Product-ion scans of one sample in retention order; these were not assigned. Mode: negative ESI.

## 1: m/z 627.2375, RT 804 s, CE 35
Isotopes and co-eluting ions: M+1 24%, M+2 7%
* 610.3110 -> 429
* 609.3216 -> 999
* 608.4149 -> 85
* 592.3633 -> 48
* 591.4437 -> 13
* 582.3943 -> 18
* 565.4039 -> 23
* 564.3588 -> 33
* 498.2929 -> 30
* 497.2595 -> 28
* 481.3206 -> 271
* 480.2634 -> 64
* 479.2702 -> 13
* 463.2466 -> 42
* 435.3702 -> 19
* 384.3282 -> 33
* 370.2142 -> 139
* 366.2327 -> 31
* 353.2128 -> 12
* 352.1467 -> 98
* 348.1318 -> 22
* 335.1188 -> 15
* 256.2176 -> 42
* 255.1854 -> 77
* 242.1628 -> 17
* 238.0753 -> 75
* 225.1503 -> 11
* 224.1244 -> 97

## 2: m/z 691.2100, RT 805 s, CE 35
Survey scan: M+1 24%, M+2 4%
* 673.3422 -> 112
* 672.4372 -> 295
* 660.2754 -> 32
* 657.2200 -> 66
* 655.3926 -> 45
* 646.4001 -> 226
* 642.6772 -> 22
* 610.4503 -> 76
* 604.0673 -> 86
* 602.4406 -> 26
* 575.2927 -> 73
* 556.4055 -> 107
* 543.5009 -> 47
* 516.7301 -> 85
* 499.5901 -> 30
* 488.4524 -> 93
* 487.4163 -> 999
* 479.0981 -> 114
* 472.3975 -> 65
* 465.4494 -> 40
* 463.4730 -> 41
* 437.4786 -> 29
* 423.4200 -> 29
* 380.3726 -> 28
* 359.3750 -> 54
* 330.1862 -> 28
* 319.2086 -> 52
* 260.0139 -> 43

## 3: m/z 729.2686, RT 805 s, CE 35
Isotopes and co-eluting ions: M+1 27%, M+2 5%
* 711.2641 -> 441
* 685.3786 -> 73
* 667.2819 -> 79
* 623.4378 -> 23
* 614.3550 -> 999
* 613.5480 -> 241
* 596.3949 -> 24
* 595.3385 -> 13
* 570.3628 -> 80
* 569.3641 -> 36
* 552.4089 -> 15
* 551.3682 -> 16
* 513.2361 -> 10
* 485.3266 -> 150
* 449.2538 -> 10
* 441.3488 -> 51
* 440.3311 -> 11
* 423.2128 -> 66
* 384.3428 -> 20
* 255.1602 -> 20
* 238.0757 -> 19

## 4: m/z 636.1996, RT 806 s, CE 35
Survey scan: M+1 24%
* 618.3939 -> 414
* 617.5182 -> 776
* 603.4444 -> 113
* 592.4457 -> 117
* 591.4604 -> 340
* 590.3260 -> 500
* 573.5680 -> 163
* 538.3915 -> 588
* 507.1938 -> 113
* 502.4979 -> 279
* 501.1498 -> 150
* 491.1779 -> 186
* 451.3857 -> 128
* 445.4485 -> 999
* 444.2085 -> 333
* 413.2982 -> 509
* 298.1358 -> 598
* 292.1461 -> 454
* 255.2625 -> 515
* 237.1993 -> 323

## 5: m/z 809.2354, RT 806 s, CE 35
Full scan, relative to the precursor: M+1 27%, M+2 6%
* 792.1874 -> 11
* 711.3398 -> 999
* 693.4024 -> 69
* 681.3134 -> 54
* 663.2880 -> 11
* 583.2653 -> 12
* 582.2725 -> 12
* 565.2898 -> 14
* 513.3407 -> 144
* 495.2020 -> 19
* 384.1801 -> 106
* 366.1728 -> 14

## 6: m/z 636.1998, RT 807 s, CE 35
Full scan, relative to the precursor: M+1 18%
* 618.2427 -> 580
* 617.5440 -> 999
* 592.3259 -> 812
* 591.5458 -> 239
* 590.7234 -> 453
* 573.3519 -> 240
* 538.0829 -> 268
* 527.3210 -> 214
* 520.5914 -> 225
* 471.3550 -> 182
* 430.4911 -> 101
* 393.3725 -> 145
* 255.1154 -> 149
* 237.2011 -> 140
* 225.0703 -> 126
* 194.0674 -> 138
* 191.1623 -> 41

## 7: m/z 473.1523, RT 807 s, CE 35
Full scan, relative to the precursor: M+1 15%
* 455.1798 -> 395
* 437.2740 -> 11
* 429.2588 -> 67
* 411.2326 -> 197
* 367.2136 -> 15
* 358.1981 -> 999
* 357.1853 -> 125
* 344.2084 -> 19
* 340.1188 -> 11
* 323.3328 -> 11
* 314.2458 -> 102
* 313.3216 -> 40
* 295.1809 -> 12
* 243.0685 -> 86
* 229.1593 -> 34
* 225.1359 -> 10
* 185.0375 -> 11

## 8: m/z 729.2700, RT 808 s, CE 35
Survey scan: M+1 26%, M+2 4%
* 711.2823 -> 399
* 699.4002 -> 10
* 685.3707 -> 65
* 667.4006 -> 73
* 623.4443 -> 18
* 614.3533 -> 999
* 613.3237 -> 153
* 596.4070 -> 16
* 570.3452 -> 84
* 569.3268 -> 26
* 551.3366 -> 13
* 485.3928 -> 147
* 441.4011 -> 59
* 423.3143 -> 57
* 384.2273 -> 20
* 255.2462 -> 12
* 238.0723 -> 22

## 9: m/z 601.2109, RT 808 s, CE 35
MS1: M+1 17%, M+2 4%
* 583.2696 -> 452
* 557.2733 -> 76
* 539.3559 -> 82
* 502.3587 -> 14
* 495.3003 -> 17
* 486.2845 -> 999
* 485.4295 -> 202
* 468.2267 -> 19
* 467.4999 -> 10
* 442.2525 -> 85
* 441.3844 -> 24
* 423.3170 -> 12
* 357.1183 -> 121
* 321.1782 -> 35
* 313.1923 -> 33
* 295.0949 -> 28
* 277.2576 -> 13
* 256.0991 -> 31
* 243.1366 -> 18
* 238.1447 -> 20

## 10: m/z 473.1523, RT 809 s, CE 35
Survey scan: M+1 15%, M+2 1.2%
* 455.2934 -> 386
* 437.2372 -> 12
* 429.2328 -> 71
* 411.2665 -> 166
* 367.2790 -> 11
* 358.1611 -> 999
* 357.1840 -> 137
* 344.1824 -> 29
* 339.1077 -> 12
* 323.2927 -> 20
* 314.2492 -> 106
* 313.1091 -> 35
* 295.1394 -> 16
* 243.0782 -> 84
* 229.1111 -> 46
* 185.0702 -> 15

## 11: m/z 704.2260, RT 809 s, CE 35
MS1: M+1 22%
* 686.5137 -> 999
* 685.3342 -> 896
* 673.4254 -> 68
* 668.2621 -> 84
* 660.5768 -> 226
* 659.7778 -> 196
* 649.9061 -> 55
* 642.7456 -> 60
* 641.7768 -> 98
* 624.5978 -> 41
* 623.3824 -> 76
* 613.5988 -> 45
* 605.8761 -> 52
* 587.4651 -> 43
* 575.3759 -> 55
* 573.7456 -> 47
* 555.4895 -> 91
* 545.4888 -> 98
* 511.9285 -> 54
* 481.4657 -> 117
* 458.5193 -> 72
* 446.4242 -> 156
* 445.0124 -> 65
* 425.3231 -> 88
* 422.4711 -> 40
* 330.2929 -> 95
* 323.9067 -> 62
* 314.1171 -> 102

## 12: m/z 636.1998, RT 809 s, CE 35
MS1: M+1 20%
* 618.2665 -> 505
* 617.3632 -> 481
* 605.1707 -> 53
* 600.4185 -> 293
* 592.3609 -> 999
* 572.5662 -> 50
* 546.5197 -> 49
* 538.2997 -> 60
* 521.3834 -> 163
* 510.3168 -> 70
* 506.1943 -> 57
* 503.5102 -> 291
* 501.2314 -> 240
* 466.4525 -> 39
* 463.2512 -> 502
* 447.0496 -> 82
* 414.0716 -> 106
* 409.8259 -> 86
* 389.9501 -> 25
* 377.9112 -> 124
* 376.1625 -> 32
* 347.0406 -> 67
* 299.1904 -> 117
* 276.8932 -> 71
* 272.1011 -> 46
* 264.0750 -> 83
* 255.0682 -> 85
* 190.9902 -> 80

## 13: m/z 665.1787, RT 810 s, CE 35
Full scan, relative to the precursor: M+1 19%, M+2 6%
* 648.3740 -> 113
* 647.2508 -> 839
* 646.3340 -> 999
* 634.4722 -> 203
* 628.4545 -> 158
* 622.2260 -> 135
* 616.4780 -> 551
* 590.3850 -> 111
* 584.2255 -> 101
* 550.5276 -> 223
* 542.7999 -> 184
* 537.3420 -> 48
* 533.4070 -> 127
* 529.8894 -> 186
* 519.1773 -> 111
* 502.5228 -> 39
* 499.4810 -> 177
* 484.2737 -> 56
* 472.8410 -> 46
* 442.4015 -> 58
* 428.3446 -> 95
* 426.1381 -> 43
* 408.0257 -> 56
* 404.2889 -> 80
* 397.1056 -> 180
* 359.3098 -> 45
* 272.9743 -> 115
* 238.0507 -> 67

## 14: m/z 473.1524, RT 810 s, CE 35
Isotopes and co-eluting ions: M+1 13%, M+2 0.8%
* 455.2166 -> 426
* 429.2346 -> 89
* 411.2425 -> 176
* 358.1777 -> 999
* 357.4000 -> 218
* 344.2328 -> 24
* 340.2630 -> 16
* 326.1604 -> 10
* 323.1483 -> 23
* 314.2745 -> 112
* 313.3300 -> 52
* 257.0648 -> 12
* 243.0386 -> 100
* 229.0499 -> 33
* 225.0661 -> 14
* 185.1165 -> 16

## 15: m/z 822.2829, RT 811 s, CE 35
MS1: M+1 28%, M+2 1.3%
* 805.1184 -> 13
* 804.4457 -> 999
* 803.3875 -> 492
* 786.5771 -> 62
* 785.8511 -> 87
* 778.4221 -> 61
* 760.7821 -> 15
* 742.4544 -> 27
* 724.4993 -> 46
* 723.2194 -> 30
* 707.1838 -> 13
* 700.7602 -> 16
* 696.8349 -> 13
* 692.3752 -> 20
* 675.1705 -> 21
* 674.5472 -> 15
* 673.4361 -> 19
* 645.6804 -> 25
* 638.7198 -> 15
* 632.2797 -> 32
* 630.2822 -> 585
* 594.0923 -> 16
* 586.6679 -> 15
* 529.5274 -> 23
* 522.6924 -> 20
* 471.2260 -> 14
* 442.3011 -> 18
* 397.1859 -> 17

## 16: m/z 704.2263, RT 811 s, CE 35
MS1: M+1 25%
* 686.5185 -> 871
* 685.4186 -> 999
* 670.6633 -> 67
* 669.3268 -> 102
* 660.2791 -> 507
* 659.4558 -> 453
* 642.4827 -> 77
* 641.3561 -> 180
* 624.4865 -> 217
* 623.2943 -> 115
* 606.4985 -> 236
* 605.3087 -> 78
* 588.8174 -> 119
* 575.3189 -> 115
* 574.3583 -> 221
* 557.4356 -> 105
* 545.4852 -> 140
* 513.2765 -> 76
* 512.0557 -> 164
* 501.0526 -> 68
* 472.3725 -> 74
* 456.4427 -> 74
* 453.6502 -> 64
* 446.2621 -> 120
* 445.4747 -> 90
* 444.3246 -> 67
* 397.7065 -> 114
* 338.1622 -> 70

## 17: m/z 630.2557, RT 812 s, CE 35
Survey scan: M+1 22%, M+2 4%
* 613.3809 -> 517
* 612.3075 -> 999
* 595.3980 -> 47
* 594.3969 -> 19
* 568.4616 -> 21
* 484.3469 -> 47
* 483.2369 -> 89
* 481.3578 -> 177
* 463.3036 -> 28
* 435.2620 -> 26
* 387.2899 -> 22
* 384.2765 -> 34
* 373.2617 -> 120
* 370.2676 -> 49
* 366.2484 -> 59
* 348.2267 -> 35
* 259.1206 -> 29
* 256.1799 -> 29
* 255.1708 -> 65
* 242.0874 -> 14
* 238.1156 -> 53
* 228.1566 -> 14
* 227.0370 -> 11
* 224.0931 -> 115

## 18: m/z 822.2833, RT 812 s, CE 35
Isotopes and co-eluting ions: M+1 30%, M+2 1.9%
* 805.6909 -> 72
* 804.3841 -> 990
* 803.3868 -> 999
* 785.6426 -> 34
* 741.5222 -> 27
* 725.2265 -> 92
* 716.3927 -> 51
* 706.4388 -> 126
* 675.4225 -> 41
* 674.2679 -> 49
* 663.6163 -> 163
* 658.3405 -> 34
* 645.7352 -> 54
* 638.3517 -> 156
* 630.4938 -> 38
* 624.6889 -> 49
* 622.5804 -> 94
* 618.4728 -> 188
* 595.1346 -> 27
* 548.3480 -> 41
* 517.0474 -> 90
* 512.7059 -> 84
* 492.3857 -> 32
* 476.1783 -> 54
* 466.3432 -> 135
* 461.5479 -> 51
* 458.3627 -> 98

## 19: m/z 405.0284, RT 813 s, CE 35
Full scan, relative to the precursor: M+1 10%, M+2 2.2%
* 387.0401 -> 136
* 212.9264 -> 11
* 190.9988 -> 999
* 172.9682 -> 19

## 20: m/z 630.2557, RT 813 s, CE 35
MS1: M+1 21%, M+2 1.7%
* 613.3119 -> 509
* 612.2971 -> 999
* 595.3348 -> 55
* 594.5142 -> 20
* 501.4698 -> 11
* 484.3696 -> 46
* 483.3091 -> 74
* 481.2962 -> 190
* 466.3240 -> 13
* 463.2852 -> 29
* 435.3680 -> 25
* 387.2901 -> 26
* 384.3095 -> 31
* 373.2518 -> 103
* 370.3323 -> 46
* 366.2443 -> 52
* 348.2955 -> 30
* 259.2205 -> 32
* 256.1882 -> 35
* 255.1566 -> 72
* 238.2515 -> 55
* 237.1655 -> 22
* 227.0146 -> 17
* 224.1686 -> 116

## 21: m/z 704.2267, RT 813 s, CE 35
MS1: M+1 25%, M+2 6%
* 687.4888 -> 37
* 686.4089 -> 999
* 685.3448 -> 839
* 668.1638 -> 157
* 662.5876 -> 65
* 660.3800 -> 632
* 659.5776 -> 517
* 642.3921 -> 125
* 641.4634 -> 132
* 624.3396 -> 96
* 623.5019 -> 54
* 616.3256 -> 88
* 614.8549 -> 48
* 606.2874 -> 41
* 605.2820 -> 36
* 589.3099 -> 160
* 557.1415 -> 83
* 545.1820 -> 276
* 527.5773 -> 47
* 512.0669 -> 128
* 508.5330 -> 64
* 501.3279 -> 65
* 484.4104 -> 48
* 466.2821 -> 113
* 446.2606 -> 126
* 429.2032 -> 32
* 424.0298 -> 32
* 238.2244 -> 45

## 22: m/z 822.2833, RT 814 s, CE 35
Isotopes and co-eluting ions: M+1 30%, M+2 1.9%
* 805.6553 -> 101
* 804.5904 -> 999
* 788.9440 -> 51
* 787.4212 -> 28
* 779.5664 -> 42
* 775.4539 -> 22
* 753.0172 -> 87
* 725.4608 -> 435
* 717.5115 -> 81
* 709.5030 -> 36
* 701.6707 -> 97
* 700.2325 -> 104
* 694.4992 -> 58
* 675.4711 -> 151
* 659.2103 -> 55
* 657.7033 -> 52
* 632.6048 -> 84
* 619.6083 -> 15
* 611.4090 -> 15
* 596.0369 -> 79
* 556.6085 -> 38
* 552.5092 -> 32
* 459.3917 -> 39
* 458.2722 -> 23
* 457.2556 -> 116
* 449.1774 -> 51
* 416.2327 -> 39
* 398.3627 -> 18

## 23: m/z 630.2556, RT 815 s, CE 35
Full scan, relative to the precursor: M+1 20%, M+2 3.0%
* 613.3654 -> 512
* 612.3176 -> 999
* 595.3969 -> 36
* 594.4020 -> 18
* 568.3882 -> 19
* 484.2960 -> 47
* 483.2910 -> 74
* 481.3049 -> 173
* 466.3164 -> 14
* 463.2544 -> 35
* 438.1830 -> 12
* 435.2866 -> 21
* 387.3883 -> 25
* 384.1988 -> 30
* 373.1581 -> 120
* 370.3093 -> 40
* 366.2944 -> 52
* 356.1459 -> 16
* 348.3221 -> 26
* 259.1698 -> 33
* 256.2263 -> 39
* 255.2523 -> 61
* 241.9861 -> 22
* 238.2235 -> 61
* 237.2858 -> 33
* 226.9973 -> 13
* 224.0882 -> 129

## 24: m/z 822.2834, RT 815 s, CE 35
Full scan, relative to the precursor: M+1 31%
* 805.3452 -> 75
* 804.4766 -> 969
* 803.4640 -> 999
* 786.5949 -> 173
* 778.2415 -> 43
* 777.4680 -> 171
* 741.2825 -> 66
* 736.0775 -> 95
* 723.5235 -> 38
* 706.2963 -> 77
* 674.3128 -> 61
* 667.9451 -> 219
* 664.5717 -> 85
* 630.1121 -> 160
* 583.4597 -> 55
* 571.6390 -> 43
* 556.3623 -> 190
* 539.1231 -> 92
* 517.3932 -> 107
* 498.2857 -> 34
* 478.2127 -> 60
* 476.1877 -> 35
* 457.4706 -> 87
* 455.5078 -> 56
* 428.4814 -> 42
* 354.1106 -> 96
* 240.2232 -> 57
* 236.2192 -> 50

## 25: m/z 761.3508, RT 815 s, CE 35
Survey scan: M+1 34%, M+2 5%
* 743.3649 -> 999
* 725.3452 -> 139
* 632.2231 -> 14
* 615.4244 -> 59
* 614.4785 -> 11
* 597.3578 -> 323
* 594.3796 -> 12
* 517.4357 -> 25
* 448.3990 -> 14

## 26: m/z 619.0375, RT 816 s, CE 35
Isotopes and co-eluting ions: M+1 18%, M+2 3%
* 601.3654 -> 210
* 600.5328 -> 27
* 539.3465 -> 86
* 471.0251 -> 17
* 445.3881 -> 10
* 427.0576 -> 999

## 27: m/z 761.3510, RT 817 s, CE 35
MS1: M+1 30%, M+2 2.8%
* 743.3832 -> 999
* 725.3830 -> 138
* 632.2529 -> 13
* 615.4561 -> 49
* 614.3989 -> 12
* 597.3940 -> 324
* 517.4788 -> 30
* 448.4189 -> 14

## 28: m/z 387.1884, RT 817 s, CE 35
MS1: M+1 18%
* 369.2141 -> 999
* 351.2258 -> 69
* 325.1862 -> 19
* 258.2529 -> 29
* 241.1965 -> 54
* 223.0779 -> 195
* 191.0556 -> 11
* 180.0683 -> 17
* 145.0102 -> 89
* 127.9572 -> 16
* 126.9869 -> 14

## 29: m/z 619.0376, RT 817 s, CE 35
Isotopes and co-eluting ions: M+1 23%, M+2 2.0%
* 601.2957 -> 210
* 600.3259 -> 29
* 583.1262 -> 13
* 582.1918 -> 13
* 574.2807 -> 14
* 539.4094 -> 60
* 471.0510 -> 31
* 427.0506 -> 999
* 409.0416 -> 12

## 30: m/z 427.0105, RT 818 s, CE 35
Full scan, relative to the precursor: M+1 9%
* 409.0747 -> 999
* 397.3088 -> 17
* 390.9989 -> 14
* 365.1293 -> 111
* 347.0031 -> 256
* 323.0866 -> 536
* 311.1031 -> 14
* 281.1918 -> 22
* 261.0174 -> 42
* 234.9933 -> 70
* 219.0533 -> 48
* 190.9854 -> 403

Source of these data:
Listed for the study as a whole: food metagenome, blank sample
MS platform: LTQ-FT (Thermo Fisher Scientific)
This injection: food: Cheeses (processed); organism: food metagenome
Data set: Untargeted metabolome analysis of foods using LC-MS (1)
